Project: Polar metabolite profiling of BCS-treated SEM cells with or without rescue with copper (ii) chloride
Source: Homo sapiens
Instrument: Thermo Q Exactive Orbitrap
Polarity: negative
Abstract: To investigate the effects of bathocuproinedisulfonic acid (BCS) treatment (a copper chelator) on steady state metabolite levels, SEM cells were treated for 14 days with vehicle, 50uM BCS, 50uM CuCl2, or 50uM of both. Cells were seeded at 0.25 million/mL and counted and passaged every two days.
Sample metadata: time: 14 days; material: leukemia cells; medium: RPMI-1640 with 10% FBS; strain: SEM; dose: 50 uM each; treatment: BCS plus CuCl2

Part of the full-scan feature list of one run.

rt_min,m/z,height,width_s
5.29,202.987,3.9e6,12
5.29,198.002,3.6e6,22
5.29,188.984,3.3e6,25
5.32,87.996,8.2e6,7
5.32,278.983,4.1e6,50
5.32,88.107,3.1e6,44
5.32,138.968,2.9e6,9
5.32,139.029,2.4e6,42
5.32,263.972,2.2e6,10
5.34,307.022,2.7e6,6
5.34,169.992,3.3e8,117
5.34,232.974,3.7e7,113
5.34,213.992,1.9e7,114
5.34,257.874,7.5e6,13
5.34,261.995,4.9e6,30
5.36,257.945,4.9e6,108
5.37,308.981,5.2e7,101
5.37,257.967,2.6e7,114
5.37,217.987,1.5e7,117
5.37,175.010,6.8e6,99
5.37,259.970,4.5e6,7
5.37,395.941,3.8e6,6
5.37,306.971,3.6e6,6
5.37,94.996,3.2e6,13
5.37,391.179,3.1e6,15
5.38,260.992,3.5e7,102
5.38,258.010,1.2e7,33
5.39,124.994,1.3e7,105
5.39,164.989,4.5e6,13
5.39,228.997,4.2e6,38
5.39,138.002,4.0e6,10
5.39,790.867,3.4e6,6
5.39,229.016,2.8e6,10
5.41,352.971,1.3e7,112
5.41,304.977,9.3e6,111
5.41,232.993,4.4e6,24
5.41,88.107,4.0e6,23
5.41,153.989,3.0e6,19
5.41,214.995,3.0e6,15
5.41,82.996,2.6e6,7
